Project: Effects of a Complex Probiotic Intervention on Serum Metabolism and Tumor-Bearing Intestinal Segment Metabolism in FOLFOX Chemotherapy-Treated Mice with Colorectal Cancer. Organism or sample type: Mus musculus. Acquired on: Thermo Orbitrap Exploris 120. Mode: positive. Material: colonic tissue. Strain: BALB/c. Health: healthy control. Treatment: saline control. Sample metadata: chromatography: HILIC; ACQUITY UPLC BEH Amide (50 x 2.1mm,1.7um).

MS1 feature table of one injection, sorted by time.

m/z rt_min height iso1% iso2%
218.150 4.14 2.3e6 8 -
315.080 4.15 2.7e6 10 -
244.022 4.15 2.6e6 - -
266.004 4.15 1.2e6 - -
262.151 4.15 1.2e6 - -
375.199 4.15 4.7e5 - -
325.043 4.15 3.9e5 - -
281.977 4.15 3.2e5 - -
511.097 4.15 3.2e5 - -
432.222 4.15 2.6e5 - -
336.165 4.15 2.3e5 - -
489.115 4.16 2.5e6 14 -
290.146 4.16 1.2e6 12 -
234.145 4.16 7.7e5 - -
270.168 4.16 3.1e5 - -
274.991 4.16 2.3e5 - -
130.159 4.16 2.3e5 - -
420.163 4.17 1.5e6 16 -
383.061 4.17 3.8e5 - -
405.209 4.17 2.8e5 - -
182.058 4.17 2.8e5 - -
399.035 4.17 2.4e5 - -
361.079 4.18 3.7e6 - -
303.178 4.18 3.5e6 11 -
363.082 4.18 1.6e6 11 -
377.053 4.18 1.5e6 - -
374.215 4.18 1.3e6 15 8
245.150 4.18 1.2e6 - -
261.156 4.18 1.2e6 8 -
447.068 4.18 1.0e6 - -
174.135 4.18 6.2e5 - -
544.284 4.18 5.5e5 25 -
343.234 4.18 5.0e5 16 -
204.087 4.18 4.7e5 - -
193.028 4.18 2.4e5 - -
343.209 4.19 7.4e5 - -
147.113 4.19 6.5e5 - -
176.122 4.19 6.2e5 - -
404.226 4.19 5.2e5 24 -
390.210 4.19 4.5e5 - -
323.169 4.19 4.3e5 36 -
357.225 4.19 3.2e5 - -
423.048 4.19 3.2e5 - -
229.154 4.19 3.1e5 - -
84.081 4.19 2.4e5 - -
645.332 4.19 2.3e5 - -
356.076 4.20 2.6e6 12 -
349.054 4.20 2.6e6 11 -
188.176 4.20 1.2e6 11 -
378.058 4.20 7.8e5 - -
494.261 4.20 2.4e5 - -
275.171 4.21 1.2e6 10 -
371.036 4.21 1.0e6 12 -
137.046 4.21 4.7e5 - -
387.011 4.21 3.3e5 - -
346.208 4.21 3.1e5 - -
308.102 4.23 2.5e6 9 5
375.199 4.23 1.2e6 - -
324.046 4.23 7.6e5 - -
407.229 4.23 7.6e5 21 -
259.093 4.23 5.7e5 - -
140.002 4.23 4.9e5 - -
284.053 4.24 1.3e6 9 -
89.107 4.24 7.9e5 - -
302.064 4.24 5.1e5 - -
146.165 4.24 4.0e5 - -
362.204 4.24 3.4e5 - -
361.183 4.24 2.9e5 - -
486.115 4.24 2.8e5 - -
289.162 4.25 1.1e6 10 7
110.071 4.25 8.4e5 - -
263.087 4.25 6.0e5 - -
233.150 4.25 5.6e5 - -
315.172 4.25 5.3e5 30 -
223.083 4.26 1.4e6 9 -
374.156 4.26 1.2e6 - -
397.256 4.26 4.9e5 18 -
445.158 4.26 3.5e5 - -
469.158 4.26 2.9e5 - -
432.222 4.26 2.3e5 - -
484.117 4.26 2.2e5 - -
272.172 4.27 3.0e6 10 -
114.066 4.27 2.7e6 5 -
376.194 4.27 8.5e5 14 -
314.121 4.27 5.1e5 - -
299.085 4.27 4.4e5 - -
140.093 4.27 3.2e5 - -
120.081 4.27 2.3e5 - -
290.146 4.28 1.2e6 - -
428.037 4.28 1.1e6 12 -
122.081 4.28 1.0e6 - -
246.181 4.28 2.9e5 - -
450.019 4.28 2.5e5 - -
262.140 4.28 2.5e5 - -
276.155 4.30 9.7e5 13 -
340.081 4.30 6.1e5 - -
255.134 4.30 4.4e5 - -
234.087 4.30 3.3e5 - -
360.140 4.30 2.9e5 - -
324.059 4.31 1.0e6 9 -
200.953 4.31 7.6e5 - -
223.075 4.31 6.8e5 - -
208.118 4.31 5.2e5 - -
219.134 4.31 4.3e5 - -
346.041 4.31 4.0e5 - -
216.927 4.31 3.9e5 - -
583.149 4.31 3.6e5 - -
266.160 4.32 7.0e5 13 -
431.236 4.33 3.3e6 18 4
225.123 4.33 1.1e6 13 -
204.134 4.33 8.1e5 - -
574.809 4.33 4.9e5 55 -
382.214 4.33 3.7e5 49 -
219.005 4.33 3.3e5 - -
313.030 4.33 3.1e5 - -
346.055 4.33 2.5e5 - -
364.065 4.35 1.6e6 10 -
386.047 4.35 4.5e5 - -
313.112 4.35 3.2e5 - -
329.193 4.36 2.1e6 13 -
261.156 4.36 3.6e5 - -
612.128 4.36 3.5e5 - -
72.081 4.38 1.0e6 - -
186.016 4.38 3.7e5 - -
433.204 4.38 2.5e5 - -
351.698 4.39 3.1e5 - -
457.252 4.39 2.7e5 - -
427.095 4.40 1.5e6 14 8
690.597 4.40 4.0e5 48 -
449.078 4.40 3.6e5 - -
690.347 4.40 3.1e5 101 -
488.258 4.40 2.5e5 - -
399.145 4.41 2.9e6 18 3
305.001 4.41 6.0e5 - -
283.019 4.42 2.0e6 6 -
170.058 4.42 1.0e6 - -
261.037 4.42 8.1e5 - -
205.118 4.42 7.8e5 - -
243.026 4.42 5.9e5 - -
278.063 4.42 5.1e5 - -
225.016 4.42 4.7e5 - -
142.948 4.42 4.1e5 - -
320.975 4.42 4.0e5 - -
298.993 4.42 4.0e5 - -
489.231 4.42 3.5e5 54 -
456.163 4.42 3.0e5 22 -
271.152 4.42 2.5e5 - -
368.998 4.43 1.4e6 - -
718.378 4.43 4.6e5 112 -
292.982 4.43 4.1e5 - -
419.225 4.43 3.4e5 - -
315.080 4.43 3.3e5 - -
402.979 4.43 2.7e5 - -
158.922 4.43 2.4e5 - -
262.907 4.45 2.3e5 - -
235.071 4.46 5.7e5 11 -
638.298 4.46 3.8e5 80 -
346.690 4.46 2.3e5 - -
584.133 4.47 2.2e6 23 10
433.215 4.48 5.6e5 17 -
244.165 4.48 4.3e5 - -
543.969 4.48 3.7e5 108 -
201.964 4.48 2.6e5 - -
517.742 4.49 3.8e5 47 -
283.967 4.49 3.3e5 - -
156.042 4.49 2.6e5 - -
426.246 4.49 2.4e5 - -
338.076 4.50 3.5e6 8 3
235.092 4.50 9.5e5 - -
293.098 4.50 8.8e5 11 -
402.056 4.50 7.0e5 11 -
220.003 4.50 5.8e5 - -
389.132 4.50 4.1e5 - -
424.038 4.50 3.3e5 - -
387.089 4.50 3.1e5 - -
258.095 4.50 3.0e5 - -
327.009 4.50 3.0e5 - -
452.012 4.50 3.0e5 - -
310.992 4.50 2.8e5 - -
543.075 4.50 2.7e5 - -
375.098 4.50 2.3e5 - -
283.045 4.51 3.7e6 6 -
164.008 4.51 1.7e6 - -
305.027 4.51 1.4e6 5 -
424.065 4.51 1.1e6 8 -
302.164 4.51 6.1e5 - -
446.047 4.51 4.3e5 - -
400.225 4.51 3.8e5 43 -
187.144 4.51 3.5e5 - -
185.990 4.51 3.0e5 - -
565.084 4.51 2.9e5 - -
304.161 4.51 2.8e5 - -
488.258 4.51 2.7e5 - -
605.310 4.53 1.3e6 58 -
179.982 4.53 3.9e5 - -
422.978 4.53 2.4e5 - -
388.160 4.54 3.7e5 - -
1019.121 4.54 2.4e5 - -
350.067 4.55 2.9e6 11 -
368.077 4.55 4.6e5 - -
